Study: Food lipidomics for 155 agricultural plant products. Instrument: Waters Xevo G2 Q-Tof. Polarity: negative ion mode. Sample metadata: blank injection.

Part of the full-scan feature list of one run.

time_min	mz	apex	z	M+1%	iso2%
1.81	124.891	2.1e2	-	-	-
1.82	255.820	2.3e2	-	-	-
1.83	612.325	1.3e2	-	-	-
1.83	243.900	4.0e2	-	-	-
1.83	597.311	3.2e2	-	-	-
1.83	261.893	2.9e2	-	-	-
1.83	132.869	2.4e2	-	-	-
1.84	219.842	3.8e2	-	-	-
1.84	134.037	2.1e2	-	-	-
1.84	257.817	1.8e2	-	-	-
1.85	611.317	1.8e2	-	-	-
1.85	263.885	1.7e2	-	-	-
1.87	167.876	2.1e2	-	-	-
1.88	146.966	3.1e2	-	-	-
1.88	216.871	2.3e2	-	-	-
1.88	241.902	1.9e2	-	-	-
1.88	223.837	1.8e2	-	-	-
1.88	170.882	2.9e2	-	-	-
1.88	148.054	2.0e2	-	-	-
1.89	182.834	2.6e2	-	-	-
1.89	144.882	1.6e2	-	-	-
1.90	191.854	1.7e2	-	-	-
1.90	122.895	3.7e2	-	-	-
1.90	255.824	3.3e2	-	-	-
1.90	142.880	2.5e2	-	-	-
1.90	206.973	1.6e2	-	-	-
1.91	263.888	1.4e2	-	-	-
1.91	212.881	4.0e2	-	-	-
1.91	322.713	3.6e2	-	-	-
1.91	199.808	1.8e2	-	-	-
1.92	170.886	2.4e2	-	-	-
1.93	221.843	4.3e2	-	-	-
1.93	257.818	3.2e2	-	-	-
1.93	132.868	2.4e2	-	-	-
1.93	164.832	2.3e2	-	-	-
1.93	137.010	2.1e2	-	-	-
1.94	245.895	2.2e2	-	-	-
1.94	149.909	1.8e2	-	-	-
1.94	485.278	1.5e2	-	-	-
1.95	199.804	3.9e2	-	-	-
1.95	210.948	2.7e2	-	-	-
1.95	121.040	2.3e2	-	-	-
1.96	136.051	2.4e2	-	-	-
1.96	320.718	3.0e2	-	-	-
1.96	297.867	2.5e2	-	-	-
1.96	182.921	1.7e2	-	-	-
1.97	241.900	2.4e2	-	-	-
1.97	130.038	1.5e2	-	-	-
1.97	142.882	3.0e2	-	-	-
1.98	243.900	3.6e2	-	-	-
1.98	322.715	2.9e2	-	-	-
1.98	180.922	2.6e2	-	-	-
1.99	107.024	2.0e2	-	-	-
1.99	137.035	1.7e2	-	-	-
2.00	142.880	2.9e2	-	-	-
2.00	245.891	1.8e2	-	-	-
2.00	134.863	1.6e2	-	-	-
2.00	122.898	2.0e2	-	-	-
2.01	164.837	2.2e2	-	-	-
2.01	144.885	2.0e2	-	-	-
2.01	210.947	1.8e2	-	-	-
2.01	170.879	1.3e2	-	-	-
2.02	130.039	1.7e2	-	-	-
2.02	121.040	1.5e2	-	-	-
2.02	106.042	4.4e2	-	-	-
2.02	107.026	1.5e2	-	-	-
2.02	123.054	2.0e2	-	-	-
2.02	132.867	1.9e2	-	-	-
2.03	197.802	4.1e2	-	-	-
2.03	145.929	1.6e2	-	-	-
2.04	255.824	3.4e2	-	-	-
2.04	123.056	1.7e2	-	-	-
2.05	299.203	2.6e2	-	-	-
2.05	136.051	1.5e2	-	-	-
2.05	322.713	3.2e2	-	-	-
2.05	122.895	2.3e2	-	-	-
2.05	195.907	2.2e2	-	-	-
2.05	145.861	1.4e2	-	-	-
2.06	195.910	2.1e2	-	-	-
2.07	320.716	3.4e2	-	-	-
2.07	144.883	3.3e2	-	-	-
2.07	257.818	2.4e2	-	-	-
2.07	182.920	1.9e2	-	-	-
2.07	322.715	4.3e2	-	-	-
2.07	106.042	2.8e2	-	-	-
2.07	143.870	2.4e2	-	-	-
2.08	210.948	2.3e2	-	-	-
2.09	134.036	3.8e2	-	-	-
2.10	243.901	4.4e2	-	-	-
2.10	130.043	2.8e2	-	-	-
2.10	109.044	2.7e2	-	-	-
2.10	178.977	2.5e2	-	-	-
2.10	170.881	2.8e2	-	-	-
2.10	137.004	1.9e2	-	-	-
2.10	134.863	1.4e2	-	-	-
2.12	164.837	3.6e2	-	-	-
2.12	257.817	3.2e2	-	-	-
2.12	199.803	4.5e2	-	-	-
2.13	261.892	3.2e2	-	-	-
2.13	106.041	2.1e2	-	-	-
2.13	144.878	4.0e2	-	-	-
2.14	320.710	3.9e2	-	-	-
2.14	245.893	3.0e2	-	-	-
2.14	164.835	2.1e2	-	-	-
2.14	122.896	1.6e2	-	-	-
2.14	146.879	1.5e2	-	-	-
2.14	121.038	2.0e2	-	-	-
2.14	142.884	3.3e2	-	-	-
2.14	255.820	2.9e2	-	-	-
2.14	299.860	2.1e2	-	-	-
2.15	143.861	4.1e2	-	-	-
2.15	123.057	2.0e2	-	-	-
2.15	170.884	1.9e2	-	-	-
2.15	223.840	1.6e2	-	-	-
2.15	169.875	2.7e2	-	-	-
2.15	134.034	1.7e2	-	-	-
2.16	144.881	3.0e2	-	-	-
2.16	221.837	3.9e2	-	-	-
2.16	164.837	2.6e2	-	-	-
2.16	210.946	2.1e2	-	-	-
2.16	107.024	2.0e2	-	-	-
2.19	678.353	2.4e2	-	-	-
2.19	136.051	1.8e2	-	-	-
2.20	624.387	2.0e2	-	-	-
2.20	178.973	1.9e2	-	-	-
2.20	648.404	1.8e2	-	-	-
2.21	173.116	1.3e2	-	-	-
2.23	180.922	2.0e2	-	-	-
2.23	133.039	1.7e2	-	-	-
2.24	297.870	3.2e2	-	-	-
2.24	148.052	2.0e2	-	-	-
2.24	121.044	1.6e2	-	-	-
2.24	199.806	2.7e2	-	-	-
2.24	649.369	1.9e2	-	-	-
2.24	241.900	3.4e2	-	-	-
2.24	668.330	2.3e2	-	-	-
2.25	243.894	4.0e2	-	-	-
2.25	695.470	2.0e2	-	-	-
2.26	137.009	4.2e2	-	-	-
2.26	216.876	3.5e2	-	-	-
2.26	121.040	1.9e2	-	-	-
2.26	134.864	1.6e2	-	-	-
2.27	170.876	1.5e2	-	-	-
2.28	695.445	2.5e2	-	-	-
2.28	164.840	1.6e2	-	-	-
2.28	257.816	4.5e2	-	-	-
2.28	124.052	1.5e2	-	-	-
2.29	600.336	3.6e2	-	-	-
2.29	182.836	1.5e2	-	-	-
2.30	255.817	2.8e2	-	-	-
2.30	146.937	2.4e2	-	-	-
2.30	695.460	1.6e2	-	-	-
2.31	170.886	2.1e2	-	-	-
2.31	263.891	1.7e2	-	-	-
2.31	320.708	1.4e2	-	-	-
2.31	255.820	3.7e2	-	-	-
2.31	199.806	3.4e2	-	-	-
2.31	693.456	1.4e2	-	-	-
2.31	188.857	1.4e2	-	-	-
2.32	226.890	1.7e2	-	-	-
2.33	121.041	3.7e2	-	-	-
2.33	199.803	3.0e2	-	-	-
2.33	130.039	2.1e2	-	-	-
2.33	107.028	2.1e2	-	-	-
2.33	191.855	1.4e2	-	-	-
2.33	671.478	1.8e2	-	-	-
2.34	149.914	2.0e2	-	-	-
2.34	299.199	2.0e2	-	-	-
2.34	146.964	1.6e2	-	-	-
2.34	122.033	2.4e2	-	-	-
2.35	137.008	1.7e2	-	-	-
2.35	216.883	1.4e2	-	-	-
2.36	123.053	2.4e2	-	-	-
2.36	142.879	3.6e2	-	-	-
2.36	143.864	4.1e2	-	-	-
2.37	144.880	3.4e2	-	-	-
2.37	167.879	1.9e2	-	-	-
2.37	121.037	1.8e2	-	-	-
2.38	611.373	2.8e2	-	-	-
2.38	134.036	2.3e2	-	-	-
2.38	148.051	2.2e2	-	-	-
2.38	216.878	3.8e2	-	-	-
2.38	170.884	1.9e2	-	-	-
2.39	122.892	1.8e2	-	-	-
2.39	322.713	2.1e2	-	-	-
2.40	214.879	4.0e2	-	-	-
2.41	122.895	2.6e2	-	-	-
2.41	107.027	2.0e2	-	-	-
2.41	255.826	2.5e2	-	-	-
2.41	124.050	2.5e2	-	-	-
2.41	134.866	2.1e2	-	-	-
2.41	142.886	2.1e2	-	-	-
2.41	146.964	1.5e2	-	-	-
2.42	610.362	3.8e2	-	-	-
2.43	123.054	3.5e2	-	-	-
2.43	210.950	1.6e2	-	-	-
2.44	191.853	2.4e2	-	-	-
2.44	223.836	1.7e2	-	-	-
2.44	320.717	4.0e2	-	-	-
2.44	148.048	2.2e2	-	-	-
